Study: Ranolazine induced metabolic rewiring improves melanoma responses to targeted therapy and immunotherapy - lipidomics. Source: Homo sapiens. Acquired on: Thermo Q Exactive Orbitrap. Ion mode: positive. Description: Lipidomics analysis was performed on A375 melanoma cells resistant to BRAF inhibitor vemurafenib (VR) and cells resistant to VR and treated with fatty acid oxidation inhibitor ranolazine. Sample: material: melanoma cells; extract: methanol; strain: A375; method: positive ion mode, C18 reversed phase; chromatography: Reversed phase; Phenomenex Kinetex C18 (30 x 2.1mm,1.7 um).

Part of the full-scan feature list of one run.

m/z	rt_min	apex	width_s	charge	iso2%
343.1744	1.11	1.5e4	9	-	-
468.3096	1.13	1.4e5	6	1	-
440.3592	1.13	1.1e5	5	-	-
758.2228	1.13	2.4e4	56	-	-
446.2389	1.13	1.7e4	23	-	-
475.2663	1.13	1.7e4	7	-	-
358.2224	1.13	1.4e4	18	-	-
396.3327	1.15	6.9e4	5	-	-
371.1629	1.15	3.8e4	8	-	-
280.2641	1.15	2.1e4	5	-	-
335.2798	1.18	4.1e4	8	-	-
144.1386	1.18	1.5e4	19	-	-
281.2116	1.18	1.4e4	12	-	-
277.1760	1.20	1.4e5	126	-	-
184.0823	1.20	1.4e5	86	-	-
345.1853	1.20	1.2e5	6	1	-
524.2996	1.20	1.1e5	9	1	-
500.2777	1.20	4.1e4	10	1	-
285.2065	1.20	1.8e4	25	-	-
127.0757	1.20	1.7e4	12	-	-
353.2693	1.22	5.3e4	22	-	-
241.0864	1.22	3.9e4	78	-	-
341.2694	1.22	2.2e4	18	-	-
462.2909	1.22	1.8e4	13	-	-
200.9971	1.22	1.7e4	35	-	-
485.2728	1.22	1.6e4	13	-	-
297.2050	1.24	6.8e4	7	-	-
257.2116	1.24	6.6e4	9	-	-
152.0476	1.24	3.1e4	74	-	-
156.1387	1.24	2.9e4	79	-	-
386.2540	1.24	1.7e4	12	-	-
189.1642	1.24	1.5e4	8	-	-
494.3253	1.26	2.5e5	10	1	-
298.3475	1.26	4.8e4	29	-	-
766.5322	1.26	4.0e4	7	-	-
159.0332	1.26	3.4e4	78	-	-
169.1339	1.26	1.7e4	42	-	-
327.2536	1.28	1.4e5	39	1	-
722.5064	1.28	4.9e4	5	-	-
452.2780	1.28	3.0e4	7	-	-
191.1434	1.28	1.7e4	47	-	-
383.2437	1.28	1.6e4	16	-	-
544.3408	1.31	6.0e4	8	-	-
678.4802	1.31	4.1e4	8	-	-
244.1399	1.31	3.5e4	79	-	-
390.2130	1.31	2.1e4	34	-	-
315.1913	1.31	2.1e4	53	-	-
132.1432	1.31	2.1e4	47	-	-
225.2217	1.31	2.0e4	16	-	-
759.2234	1.31	1.8e4	44	-	-
292.1760	1.31	1.7e4	10	-	-
202.1442	1.31	1.6e4	17	-	-
200.0598	1.33	1.7e5	87	-	-
313.1440	1.33	1.1e5	75	1	-
288.2538	1.33	8.1e4	100	-	-
634.4536	1.33	5.4e4	7	-	-
568.3410	1.33	5.1e4	7	-	-
482.3255	1.33	4.7e4	12	-	-
176.1398	1.33	3.5e4	68	-	-
325.2379	1.33	2.0e4	10	-	-
334.8857	1.33	2.0e4	43	-	-
219.2112	1.33	1.9e4	42	-	-
173.1329	1.33	1.8e4	20	-	-
286.2383	1.33	1.7e4	13	-	-
272.1861	1.33	1.7e4	12	-	-
192.1387	1.33	1.7e4	44	-	-
229.1076	1.33	1.6e4	10	-	-
590.4275	1.35	4.0e4	13	-	-
214.1442	1.35	3.6e4	82	-	-
149.0601	1.35	2.9e4	79	-	-
283.2273	1.35	2.2e4	60	-	-
358.2222	1.35	1.8e4	5	-	-
332.3318	1.37	1.7e5	18	1	-
526.2941	1.37	1.6e5	8	1	-
520.3412	1.37	1.5e5	12	-	-
466.3304	1.37	9.2e4	5	-	-
546.4013	1.37	4.0e4	14	-	-
318.3010	1.37	3.9e4	12	-	-
326.2332	1.37	3.2e4	64	-	-
277.2166	1.37	2.4e4	77	-	-
299.0623	1.37	2.3e4	5	-	-
419.2631	1.37	1.7e4	16	-	-
395.2776	1.39	2.7e5	8	1	-
502.2940	1.39	2.5e5	8	1	-
357.3007	1.39	2.2e5	13	1	-
431.3488	1.39	2.2e5	12	1	-
339.2901	1.39	1.6e5	25	1	-
265.2531	1.39	8.9e4	16	-	-
397.2941	1.39	5.3e4	17	-	-
411.2513	1.39	4.3e4	9	-	-
267.2324	1.39	3.4e4	62	-	-
253.2531	1.39	3.1e4	23	-	-
247.2424	1.39	2.8e4	16	-	-
467.2630	1.39	2.1e4	35	-	-
231.2517	1.39	2.1e4	23	-	-
300.2622	1.39	1.8e4	8	-	-
353.2329	1.39	1.8e4	23	-	-
310.2019	1.39	1.7e4	8	-	-
400.2700	1.39	1.7e4	9	-	-
390.3221	1.41	2.7e5	7	1	-
508.3410	1.41	8.6e4	9	-	-
281.2479	1.41	8.2e4	81	-	-
478.2942	1.41	4.8e4	8	-	-
375.3115	1.41	3.2e4	10	-	-
260.1176	1.41	3.0e4	77	-	-
458.3479	1.41	2.7e4	13	-	-
184.1337	1.41	2.4e4	78	-	-
321.2793	1.41	2.2e4	25	-	-
228.1963	1.41	2.0e4	42	-	-
416.3011	1.41	1.9e4	30	-	-
221.1905	1.41	1.8e4	9	-	-
403.2332	1.44	6.3e4	5	-	-
570.3565	1.44	5.3e4	8	1	-
203.1132	1.44	5.2e4	96	-	-
644.4954	1.44	3.7e4	9	-	-
267.1960	1.44	2.8e4	74	-	-
177.0438	1.44	2.7e4	57	-	-
210.0846	1.44	2.7e4	55	-	-
270.1705	1.44	2.3e4	57	-	-
134.1179	1.44	2.0e4	52	-	-
444.2971	1.44	1.9e4	13	-	-
150.0917	1.44	1.8e4	49	-	-
366.2644	1.44	1.7e4	18	-	-
282.2797	1.46	3.1e5	7	1	-
300.2903	1.46	1.7e5	7	-	-
600.4685	1.46	4.2e4	18	-	-
267.1722	1.46	4.2e4	48	-	-
206.0898	1.46	2.6e4	74	-	-
488.3233	1.46	2.2e4	23	-	-
458.3117	1.46	1.9e4	8	-	-
281.2116	1.46	1.7e4	8	-	-
278.1604	1.46	1.7e4	10	-	-
599.3164	1.48	1.1e5	7	1	-
556.4423	1.48	5.3e4	14	-	-
546.3567	1.48	4.1e4	7	-	-
399.3592	1.48	3.4e4	9	-	-
547.3599	1.48	2.6e4	13	-	-
252.1599	1.48	2.1e4	61	-	-
685.2047	1.48	2.0e4	53	-	-
601.3362	1.50	2.6e5	4	1	-
341.3057	1.50	2.3e5	14	1	-
284.3317	1.50	2.2e5	8	1	-
315.1747	1.50	2.0e5	4	1	-
518.3222	1.50	8.6e4	8	-	-
512.4166	1.50	7.8e4	17	-	-
239.1493	1.50	5.8e4	81	-	-
328.2572	1.50	2.6e4	8	-	-
249.1854	1.50	2.5e4	78	-	-
645.4137	1.50	2.3e4	56	-	-
135.1171	1.50	2.3e4	53	-	-
468.3909	1.52	8.8e4	17	-	-
302.3060	1.52	8.5e4	5	-	-
186.1493	1.52	2.6e4	79	-	-
151.0757	1.52	2.5e4	78	-	-
208.1337	1.52	2.3e4	74	-	-
147.1171	1.52	2.2e4	70	-	-
169.1339	1.52	2.0e4	18	-	-
308.1862	1.52	2.0e4	23	-	-
454.2939	1.55	1.9e5	5	-	-
313.2379	1.55	1.3e5	8	-	-
402.3587	1.55	7.7e4	18	-	-
424.3642	1.55	6.7e4	20	-	-
263.2375	1.55	6.6e4	63	-	-
245.2268	1.55	2.9e4	36	-	-
173.0817	1.55	2.2e4	56	-	-
192.0740	1.55	2.2e4	51	-	-
475.3009	1.57	1.4e5	18	1	-
326.3788	1.57	1.1e5	13	-	-
706.4544	1.57	7.6e4	4	-	-
258.2797	1.57	6.6e4	16	-	-
219.0909	1.57	4.8e4	89	-	-
622.4095	1.57	3.5e4	9	-	-
397.3328	1.57	3.2e4	30	-	-
490.3380	1.57	2.3e4	10	-	-
369.1256	1.57	1.9e4	12	-	-
209.1905	1.57	1.7e4	49	-	-
299.2224	1.59	1.8e5	8	-	-
677.3809	1.59	9.9e4	4	-	-
434.3399	1.59	4.7e4	9	-	-
327.2174	1.59	3.1e4	13	-	-
380.3377	1.59	2.4e4	14	-	-
175.1486	1.59	1.8e4	34	-	-
480.3459	1.61	2.3e5	7	1	-
285.2067	1.61	1.9e5	7	-	-
211.2061	1.61	5.6e4	10	-	-
301.2015	1.61	5.2e4	5	-	-
287.1859	1.61	4.2e4	9	-	-
455.3858	1.61	3.4e4	31	-	-
313.2015	1.61	3.2e4	7	-	-
561.3402	1.61	3.0e4	16	-	-
341.1586	1.61	3.0e4	5	-	-
658.5113	1.61	2.8e4	16	-	-
158.1543	1.61	2.8e4	82	-	-
573.3760	1.61	2.6e4	14	-	-
363.3112	1.61	2.4e4	14	-	-
240.2326	1.61	2.2e4	68	-	-
236.1650	1.61	2.0e4	56	-	-
482.3620	1.63	2.5e5	4	1	-
271.1909	1.63	1.8e5	7	-	-
257.1752	1.63	1.7e5	7	-	-
